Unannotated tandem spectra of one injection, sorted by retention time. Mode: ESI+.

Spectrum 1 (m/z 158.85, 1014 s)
56.965 = 6; 57.934 = 7; 58.065 = 8; 59.930 = 3; 61.010 = 15; 62.018 = 4; 62.989 = 6; 63.997 = 59; 79.020 = 100; 80.024 = 3; 81.017 = 4; 100.074 = 4; 119.917 = 14; 120.923 = 5

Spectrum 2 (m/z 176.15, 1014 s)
55.933 = 6; 56.942 = 7; 57.933 = 9; 70.064 = 6; 72.936 = 9; 79.020 = 19; 101.003 = 100; 101.920 = 6; 101.997 = 8; 102.928 = 5; 120.923 = 5; 132.938 = 6; 134.954 = 38; 170.094 = 34

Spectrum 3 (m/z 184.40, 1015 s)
56.050 = 5; 79.021 = 14; 84.957 = 8; 100.989 = 5; 102.969 = 12; 103.943 = 6; 108.027 = 12; 119.000 = 15; 130.951 = 24; 174.004 = 100; 175.005 = 12; 176.002 = 5; 179.002 = 6; 181.953 = 6

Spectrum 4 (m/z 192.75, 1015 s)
56.050 = 11; 70.065 = 22; 79.020 = 6; 87.067 = 5; 100.075 = 100; 108.010 = 6; 114.090 = 29; 118.922 = 6; 119.918 = 7; 152.035 = 15; 174.007 = 8; 175.006 = 5; 176.003 = 7; 189.983 = 17

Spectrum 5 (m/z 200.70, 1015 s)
56.050 = 18; 57.934 = 35; 70.064 = 18; 79.021 = 21; 100.074 = 84; 101.078 = 52; 119.916 = 25; 120.924 = 35; 122.919 = 16; 135.946 = 40; 137.943 = 21; 163.952 = 15; 197.063 = 100; 198.057 = 66

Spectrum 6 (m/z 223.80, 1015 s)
62.018 = 9; 79.021 = 12; 100.075 = 9; 103.004 = 100; 104.006 = 12; 105.001 = 10; 127.967 = 19; 128.943 = 9; 130.961 = 11; 142.989 = 32; 146.994 = 53; 147.992 = 12; 174.005 = 9; 196.059 = 18

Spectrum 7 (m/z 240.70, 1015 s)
84.043 = 7; 84.958 = 5; 85.971 = 13; 86.095 = 6; 148.961 = 85; 149.962 = 12; 150.959 = 13; 163.984 = 100; 164.985 = 16; 165.982 = 21; 168.914 = 5; 174.005 = 12; 196.061 = 43; 218.031 = 43

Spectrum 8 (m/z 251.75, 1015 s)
100.074 = 17; 119.916 = 33; 134.940 = 22; 153.892 = 42; 155.890 = 33; 168.915 = 61; 170.915 = 89; 172.911 = 50; 174.005 = 33; 196.061 = 100; 218.031 = 92; 219.033 = 20; 220.029 = 21; 234.009 = 59

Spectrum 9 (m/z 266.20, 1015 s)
79.020 = 17; 100.074 = 17; 101.949 = 44; 117.020 = 23; 118.923 = 24; 133.947 = 34; 134.939 = 20; 179.962 = 25; 180.980 = 16; 195.945 = 14; 196.062 = 100; 196.976 = 12; 249.979 = 22; 251.979 = 20

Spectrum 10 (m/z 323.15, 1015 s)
86.096 = 20; 152.943 = 35; 163.985 = 45; 170.915 = 21; 173.126 = 45; 179.962 = 34; 187.025 = 100; 188.027 = 22; 189.023 = 22; 196.062 = 99; 218.031 = 49; 234.008 = 46; 249.978 = 19; 251.980 = 37

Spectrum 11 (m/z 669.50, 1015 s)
196.062 = 100; 197.066 = 6; 218.039 = 22; 234.016 = 41; 296.044 = 7; 391.115 = 13; 413.086 = 40; 414.087 = 10; 415.082 = 10; 429.063 = 22; 445.032 = 9; 447.034 = 10; 608.139 = 9; 624.118 = 8

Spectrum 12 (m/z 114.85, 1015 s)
55.934 = 19; 57.935 = 25; 62.018 = 12; 62.990 = 100; 72.937 = 23; 73.975 = 33; 74.981 = 38; 78.013 = 13; 81.990 = 81; 82.992 = 18; 84.959 = 25; 90.006 = 13; 101.997 = 27; 102.969 = 25

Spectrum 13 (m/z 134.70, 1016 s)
50.972 = 37; 58.988 = 100; 62.990 = 81; 72.937 = 16; 73.974 = 10; 74.978 = 36; 75.979 = 12; 78.013 = 12; 81.990 = 25; 82.992 = 52; 84.958 = 12; 85.962 = 11; 101.996 = 11; 102.968 = 10

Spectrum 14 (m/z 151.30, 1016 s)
55.934 = 15; 57.934 = 35; 59.929 = 18; 61.010 = 11; 62.988 = 23; 72.936 = 100; 74.936 = 13; 87.906 = 16; 102.928 = 21; 116.908 = 11; 117.916 = 10; 130.950 = 9; 132.939 = 10; 135.924 = 8

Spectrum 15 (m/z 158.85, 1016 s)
56.964 = 5; 57.934 = 7; 58.065 = 6; 59.929 = 3; 61.010 = 15; 62.018 = 5; 62.989 = 5; 63.997 = 54; 79.021 = 100; 80.023 = 3; 81.016 = 4; 100.073 = 4; 119.916 = 11; 120.925 = 5

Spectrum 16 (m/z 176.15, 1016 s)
55.935 = 5; 56.942 = 6; 57.934 = 7; 70.064 = 6; 72.936 = 8; 79.019 = 21; 101.002 = 100; 101.920 = 6; 101.997 = 7; 102.927 = 6; 132.938 = 4; 134.954 = 22; 157.085 = 4; 170.093 = 18

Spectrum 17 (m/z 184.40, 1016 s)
56.049 = 7; 79.020 = 14; 84.959 = 10; 91.053 = 4; 102.969 = 13; 103.941 = 7; 108.028 = 11; 119.000 = 16; 130.950 = 19; 174.004 = 100; 175.006 = 12; 176.002 = 4; 178.999 = 7; 181.951 = 7

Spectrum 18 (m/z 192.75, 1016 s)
56.049 = 12; 70.065 = 20; 86.059 = 5; 87.066 = 5; 100.075 = 100; 108.010 = 6; 114.089 = 26; 118.924 = 6; 119.917 = 7; 152.036 = 12; 174.005 = 8; 175.006 = 7; 176.003 = 9; 189.981 = 17

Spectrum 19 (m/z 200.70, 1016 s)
56.050 = 14; 57.934 = 28; 70.065 = 15; 79.020 = 20; 100.074 = 65; 101.078 = 60; 114.091 = 16; 119.915 = 25; 120.924 = 23; 135.947 = 58; 137.941 = 19; 163.952 = 17; 197.064 = 100; 198.058 = 72

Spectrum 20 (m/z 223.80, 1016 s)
61.011 = 6; 79.020 = 10; 100.074 = 7; 103.005 = 100; 104.006 = 16; 105.002 = 13; 127.965 = 15; 128.943 = 9; 130.958 = 8; 142.989 = 34; 146.993 = 59; 147.995 = 9; 148.991 = 8; 196.061 = 15

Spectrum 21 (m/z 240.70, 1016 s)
84.043 = 11; 84.959 = 8; 85.972 = 12; 86.095 = 10; 148.961 = 73; 149.962 = 11; 150.958 = 13; 163.984 = 100; 164.986 = 14; 165.982 = 17; 168.914 = 5; 174.004 = 7; 196.062 = 43; 218.029 = 35

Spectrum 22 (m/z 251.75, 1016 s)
100.074 = 20; 119.916 = 33; 134.945 = 36; 153.891 = 47; 155.890 = 34; 168.915 = 66; 170.915 = 92; 172.911 = 53; 174.005 = 31; 196.062 = 100; 218.030 = 82; 219.032 = 17; 220.028 = 18; 234.007 = 50

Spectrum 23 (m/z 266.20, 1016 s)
79.020 = 17; 100.074 = 18; 101.949 = 45; 117.021 = 24; 118.923 = 25; 133.946 = 32; 134.938 = 28; 179.962 = 27; 180.981 = 19; 195.943 = 15; 196.061 = 100; 218.030 = 13; 249.979 = 18; 251.979 = 25

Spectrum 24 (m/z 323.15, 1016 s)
86.096 = 21; 152.943 = 33; 163.984 = 42; 170.915 = 20; 173.126 = 52; 179.962 = 32; 187.025 = 100; 188.027 = 21; 189.023 = 21; 196.061 = 92; 218.031 = 45; 234.008 = 44; 249.980 = 19; 251.981 = 32

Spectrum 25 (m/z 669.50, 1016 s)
86.096 = 6; 196.062 = 100; 197.065 = 7; 218.039 = 22; 234.016 = 43; 391.114 = 13; 413.085 = 39; 414.086 = 10; 415.082 = 10; 429.062 = 21; 445.032 = 9; 447.032 = 11; 608.138 = 8; 624.115 = 7

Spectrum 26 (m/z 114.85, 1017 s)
55.934 = 18; 57.935 = 26; 62.018 = 12; 62.990 = 100; 72.937 = 20; 73.974 = 28; 74.981 = 46; 78.012 = 13; 81.990 = 83; 82.991 = 24; 84.958 = 29; 85.964 = 14; 101.998 = 29; 102.969 = 25

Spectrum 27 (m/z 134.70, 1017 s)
50.972 = 35; 58.988 = 100; 62.990 = 82; 72.937 = 19; 73.974 = 11; 74.977 = 33; 75.980 = 12; 78.012 = 10; 81.989 = 23; 82.990 = 50; 84.958 = 11; 101.996 = 10; 102.968 = 11; 104.967 = 10

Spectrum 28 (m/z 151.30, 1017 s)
55.934 = 18; 57.934 = 48; 59.930 = 26; 61.010 = 11; 61.927 = 10; 62.990 = 17; 72.936 = 100; 74.935 = 13; 87.905 = 21; 102.929 = 25; 116.909 = 12; 120.923 = 8; 130.950 = 9; 132.941 = 10

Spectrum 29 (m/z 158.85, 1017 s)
56.964 = 3; 57.934 = 5; 58.064 = 4; 61.010 = 13; 62.018 = 4; 62.990 = 5; 63.998 = 52; 65.993 = 2; 79.021 = 100; 81.016 = 4; 100.075 = 4; 119.917 = 7; 120.924 = 4; 135.946 = 4

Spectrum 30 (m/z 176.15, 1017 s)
55.933 = 5; 56.942 = 8; 57.934 = 7; 70.064 = 6; 72.938 = 7; 79.020 = 19; 101.002 = 100; 101.921 = 5; 102.000 = 6; 102.928 = 7; 121.909 = 6; 132.936 = 4; 134.955 = 29; 170.091 = 9

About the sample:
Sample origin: Brachypodium distachyon
Instrument: TripleTOF 6600
Preparation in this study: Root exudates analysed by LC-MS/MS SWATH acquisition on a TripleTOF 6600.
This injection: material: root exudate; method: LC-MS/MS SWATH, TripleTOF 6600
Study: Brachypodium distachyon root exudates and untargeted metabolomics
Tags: Untargeted metabolomics
